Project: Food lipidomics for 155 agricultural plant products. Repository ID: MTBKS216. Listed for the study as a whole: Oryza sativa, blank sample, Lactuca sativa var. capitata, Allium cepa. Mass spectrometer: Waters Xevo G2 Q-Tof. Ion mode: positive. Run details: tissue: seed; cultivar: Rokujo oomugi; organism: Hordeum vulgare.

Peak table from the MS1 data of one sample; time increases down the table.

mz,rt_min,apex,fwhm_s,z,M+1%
117.091,0.05,9.1e2,1,-,-
182.194,0.05,8.8e2,2,-,-
195.121,0.05,8.1e2,2,-,-
129.092,0.05,6.8e2,2,-,-
153.129,0.05,5.7e2,2,-,-
267.143,0.06,6.5e2,2,-,-
165.093,0.06,6.2e2,6,-,-
243.121,0.07,6.4e2,3,-,-
260.148,0.07,1.2e3,4,-,-
245.139,0.07,9.2e2,2,-,-
115.078,0.07,7.1e2,2,-,-
285.174,0.07,6.9e2,2,-,-
253.140,0.07,6.0e2,2,-,-
149.018,0.07,5.7e2,2,-,-
131.068,0.08,6.4e2,2,-,-
171.108,0.09,5.7e2,1,-,-
171.145,0.09,1.1e3,2,-,-
323.194,0.09,6.8e2,1,-,-
318.196,0.10,8.9e2,3,-,-
218.142,0.10,6.8e2,2,-,-
280.165,0.10,6.5e2,4,-,-
300.185,0.10,5.9e2,3,-,-
239.132,0.10,8.5e2,2,-,-
309.170,0.10,6.1e2,1,-,-
391.285,0.11,1.1e3,5,-,-
251.186,0.11,6.8e2,3,-,-
260.151,0.11,1.5e3,2,-,-
253.145,0.11,9.3e2,4,-,-
257.143,0.11,8.3e2,4,-,-
195.106,0.11,8.1e2,5,-,-
139.053,0.11,7.3e2,2,-,-
269.177,0.11,6.6e2,2,-,-
274.162,0.12,1.0e3,5,-,-
146.973,0.12,9.5e2,2,-,-
276.143,0.12,6.8e2,2,-,-
302.202,0.12,5.9e2,2,-,-
253.141,0.13,9.8e2,2,-,-
274.167,0.13,8.3e2,7,-,-
269.141,0.13,7.8e2,7,-,-
185.082,0.13,7.7e2,4,-,-
269.121,0.13,5.8e2,3,-,-
241.147,0.13,7.9e2,3,-,-
229.105,0.13,6.8e2,4,-,-
101.061,0.13,6.0e2,3,-,-
245.141,0.13,8.1e2,3,-,-
251.189,0.13,6.9e2,1,-,-
251.129,0.14,6.1e2,3,-,-
195.136,0.14,9.4e2,2,-,-
283.154,0.14,7.7e2,5,-,-
288.137,0.14,6.3e2,2,-,-
170.129,0.15,1.6e3,8,-,-
244.156,0.15,9.1e2,4,-,-
255.123,0.15,8.3e2,5,-,-
213.152,0.15,8.5e2,2,-,-
288.181,0.16,9.9e2,3,-,-
243.124,0.16,8.7e2,4,-,-
237.148,0.16,8.1e2,2,-,-
262.165,0.16,8.8e2,5,-,-
201.113,0.16,8.7e2,4,-,-
271.154,0.16,8.6e2,6,-,-
139.050,0.17,1.0e3,5,-,-
318.192,0.17,7.4e2,2,-,-
181.084,0.17,7.2e2,5,-,-
246.168,0.18,1.1e3,2,-,-
269.174,0.18,7.4e2,2,-,-
185.117,0.19,1.0e3,8,-,-
239.123,0.19,8.0e2,2,-,-
227.199,0.19,7.8e2,8,-,-
302.156,0.19,6.4e2,1,-,-
260.146,0.19,1.3e3,4,-,-
267.113,0.19,7.2e2,2,-,-
285.170,0.19,5.9e2,3,-,-
229.143,0.20,1.4e3,8,-,-
123.117,0.20,6.3e2,2,-,-
391.292,0.20,6.1e2,3,-,-
260.153,0.21,1.4e3,2,-,-
255.158,0.21,1.4e3,10,-,-
213.147,0.21,7.4e2,2,-,-
288.177,0.21,8.2e2,2,-,-
151.099,0.21,7.0e2,4,-,-
391.278,0.22,8.9e2,9,-,-
225.149,0.22,6.9e2,9,-,-
283.153,0.22,6.0e2,2,-,-
204.126,0.22,7.2e2,2,-,-
595.144,0.24,1.2e3,3,-,-
251.126,0.24,1.1e3,4,-,-
579.151,0.24,9.2e2,8,-,-
199.167,0.24,8.7e2,3,-,-
236.153,0.24,6.2e2,3,-,-
134.118,0.25,1.8e3,5,-,-
311.145,0.25,1.6e3,5,-,-
253.142,0.25,1.5e3,11,-,-
193.120,0.25,1.3e3,11,-,-
251.129,0.25,1.3e3,7,-,-
251.186,0.25,1.1e3,6,-,-
146.092,0.25,1.0e3,4,-,-
268.108,0.25,1.0e3,3,-,-
281.164,0.25,1.0e3,3,-,-
274.163,0.25,1.0e3,7,-,-
295.154,0.25,1.0e3,3,-,-
276.155,0.25,9.1e2,3,-,-
255.192,0.25,7.9e2,3,-,-
246.174,0.25,7.5e2,5,-,-
139.078,0.25,6.4e2,4,-,-
217.107,0.25,6.3e2,6,-,-
235.129,0.25,6.2e2,3,-,-
304.171,0.25,6.1e2,4,-,-
249.110,0.25,6.0e2,10,-,-
269.250,0.26,2.0e3,5,-,-
323.171,0.26,1.9e3,3,-,-
432.289,0.26,1.3e3,5,-,-
197.147,0.26,1.1e3,3,-,-
291.177,0.26,8.8e2,5,-,-
283.092,0.26,8.7e2,3,-,-
223.135,0.26,8.2e2,4,-,-
281.139,0.26,6.3e2,4,-,-
263.168,0.26,6.2e2,4,-,-
388.254,0.27,1.9e3,4,1,29
213.113,0.27,1.7e3,3,-,-
156.040,0.27,1.7e3,3,-,-
130.099,0.27,1.5e3,4,-,-
136.063,0.27,1.3e3,4,-,-
163.120,0.27,1.1e3,3,-,-
223.171,0.27,1.0e3,6,-,-
241.142,0.27,9.5e2,5,-,-
107.071,0.27,9.1e2,4,-,-
311.191,0.27,8.9e2,6,-,-
144.081,0.27,8.4e2,3,-,-
549.140,0.27,8.3e2,5,-,-
265.109,0.27,8.2e2,3,-,-
177.102,0.27,8.0e2,4,-,-
302.200,0.27,7.5e2,5,-,-
271.193,0.27,6.1e2,8,-,-
237.185,0.27,6.0e2,5,-,-
257.134,0.27,5.8e2,9,-,-
279.094,0.27,5.7e2,7,-,-
249.170,0.28,1.9e3,3,-,-
225.112,0.28,1.9e3,5,-,-
121.066,0.28,1.7e3,4,-,-
300.200,0.28,1.4e3,5,-,-
229.110,0.28,1.3e3,5,-,-
269.137,0.28,1.2e3,8,-,-
265.135,0.28,9.5e2,4,-,-
188.074,0.28,8.3e2,3,-,-
253.185,0.28,6.6e2,8,-,-
476.308,0.28,6.2e2,3,-,-
135.102,0.29,2.1e3,5,-,-
217.068,0.29,2.0e3,4,-,-
138.092,0.29,1.3e3,5,-,-
205.067,0.29,1.1e3,5,-,-
205.085,0.29,1.1e3,10,-,-
885.244,0.29,1.0e3,6,-,-
215.126,0.29,1.0e3,5,-,-
146.057,0.29,7.0e2,3,-,-
243.143,0.29,6.8e2,5,-,-
121.101,0.29,6.2e2,11,-,-
219.063,0.29,5.9e2,5,-,-
225.148,0.29,1.6e3,6,-,-
117.092,0.29,1.2e3,4,-,-
311.053,0.29,9.1e2,3,-,-
166.084,0.29,8.4e2,4,-,-
195.098,0.29,8.1e2,2,-,-
226.114,0.29,7.5e2,3,-,-
255.122,0.29,7.1e2,2,-,-
207.136,0.30,1.2e3,5,-,-
239.127,0.30,9.7e2,4,-,-
209.081,0.30,8.0e2,7,-,-
199.135,0.30,6.3e2,6,-,-
129.097,0.30,5.9e2,4,-,-
227.085,0.30,5.8e2,5,-,-
211.095,0.31,2.0e3,5,-,-
193.144,0.31,1.7e3,5,-,-
213.113,0.31,1.5e3,6,-,-
188.070,0.31,9.0e2,2,-,-
167.107,0.32,1.8e3,6,-,-
195.102,0.32,1.0e3,10,-,-
197.081,0.32,8.8e2,8,-,-
165.089,0.32,7.2e2,4,-,-
209.117,0.34,1.8e3,12,-,-
163.134,0.34,1.6e3,3,-,-
255.161,0.34,1.3e3,7,-,-
185.117,0.34,1.2e3,9,-,-
201.114,0.34,1.2e3,5,-,-
209.153,0.34,1.1e3,5,-,-
169.123,0.34,1.1e3,7,-,-
171.066,0.34,1.0e3,3,-,-
199.093,0.34,9.5e2,4,-,-
237.148,0.34,9.1e2,14,-,-
173.116,0.34,9.0e2,6,-,-
218.139,0.34,6.1e2,11,-,-
257.174,0.34,5.9e2,5,-,-
213.149,0.35,1.0e3,8,-,-
139.076,0.35,8.7e2,5,-,-
137.096,0.35,8.0e2,7,-,-
527.158,0.35,7.1e2,4,-,-
165.093,0.35,6.6e2,7,-,-
133.103,0.35,6.1e2,3,-,-
427.255,0.35,1.6e3,3,-,-
207.160,0.35,1.6e3,5,-,-
211.097,0.35,1.5e3,3,-,-
